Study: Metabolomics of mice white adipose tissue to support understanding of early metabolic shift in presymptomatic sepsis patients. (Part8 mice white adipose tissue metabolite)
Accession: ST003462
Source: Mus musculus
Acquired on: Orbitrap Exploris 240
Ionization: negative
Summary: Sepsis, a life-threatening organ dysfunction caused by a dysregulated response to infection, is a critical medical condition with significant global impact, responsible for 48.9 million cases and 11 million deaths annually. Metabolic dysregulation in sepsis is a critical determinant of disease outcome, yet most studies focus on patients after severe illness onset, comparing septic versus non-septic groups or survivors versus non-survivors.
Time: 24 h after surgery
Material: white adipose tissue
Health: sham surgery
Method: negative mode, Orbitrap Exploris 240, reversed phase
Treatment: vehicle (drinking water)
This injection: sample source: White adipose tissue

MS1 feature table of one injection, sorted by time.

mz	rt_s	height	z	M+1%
221.025	242	3.0e4	-	-
293.082	242	2.7e4	-	-
330.072	243	5.0e4	-	-
283.060	243	4.6e4	-	-
153.900	243	4.6e4	-	-
352.053	243	4.2e4	-	-
189.858	243	4.1e4	-	-
443.005	243	3.6e4	-	-
434.011	243	3.4e4	-	-
185.845	243	3.1e4	-	-
343.995	243	9.0e4	-	-
189.871	245	1.1e5	-	-
151.897	245	3.4e4	-	-
217.871	246	3.0e4	-	-
265.890	247	8.8e4	-	-
242.887	247	8.5e4	-	-
143.884	247	8.1e4	-	-
169.907	247	6.7e4	-	-
657.716	247	3.6e4	1	49
210.879	248	5.6e4	-	-
145.881	248	5.1e4	-	-
267.887	248	3.0e4	-	-
252.916	249	9.7e4	-	-
275.919	249	8.6e4	-	-
155.910	249	5.2e4	-	-
119.907	249	4.0e4	-	-
173.876	249	3.1e4	-	-
130.936	249	2.8e4	-	-
129.867	249	1.4e5	-	-
248.904	249	1.1e5	-	-
352.853	249	8.7e4	-	-
263.866	249	4.3e4	-	-
315.864	249	3.5e4	-	-
244.884	249	2.9e4	-	-
93.909	249	2.8e4	-	-
181.907	249	2.6e4	-	-
133.907	250	1.2e5	-	-
123.878	250	1.0e5	-	-
220.909	250	6.2e4	-	-
122.894	250	5.7e4	-	-
500.785	250	4.9e4	-	-
158.893	250	4.3e4	-	-
141.912	251	6.4e4	-	-
161.894	251	4.7e4	-	-
656.715	251	1.3e5	-	-
160.893	251	7.7e4	-	-
156.895	251	6.5e4	-	-
498.785	251	6.4e4	-	-
309.856	251	5.3e4	-	-
646.686	251	3.9e4	-	-
654.720	251	3.8e4	1	41
512.794	251	3.5e4	-	-
342.825	251	2.8e4	-	-
303.913	252	1.2e5	-	-
465.787	252	1.2e5	-	-
463.793	252	4.5e4	-	-
455.787	252	3.9e4	-	-
295.882	252	3.8e4	-	-
455.758	252	3.6e4	-	-
88.933	252	2.6e4	-	-
461.795	253	4.1e4	1	36
453.786	254	8.9e4	-	-
98.907	254	4.8e4	-	-
212.882	254	3.4e4	-	-
188.888	254	3.2e4	-	-
210.884	254	3.2e4	-	-
159.894	254	7.5e4	-	-
187.889	254	3.3e4	-	-
232.930	256	1.3e5	-	-
257.914	256	8.3e4	-	-
190.888	256	4.6e4	-	-
255.936	256	3.5e4	-	-
162.893	256	1.1e5	-	-
234.928	256	8.9e4	-	-
380.886	256	2.9e4	-	-
117.019	258	4.2e4	-	-
133.907	258	8.9e4	-	-
359.911	260	7.7e4	-	-
369.939	260	6.6e4	-	-
349.882	260	3.7e4	-	-
225.017	260	3.6e4	-	-
253.965	262	5.3e4	-	-
218.867	262	2.8e4	-	-
184.890	264	2.7e4	-	-
100.953	265	2.7e4	-	-
133.907	267	9.8e4	-	-
247.963	271	1.4e5	-	-
665.064	271	1.1e5	-	-
229.902	271	8.5e4	-	-
103.040	271	8.0e4	-	-
98.907	271	4.9e4	-	-
664.057	271	4.1e4	-	-
193.944	271	3.6e4	-	-
191.020	272	4.3e4	-	-
250.922	273	1.1e5	-	-
296.956	273	8.6e4	-	-
286.928	273	4.7e4	-	-
271.931	274	2.6e4	-	-
392.930	276	3.0e4	-	-
371.921	277	9.6e4	-	-
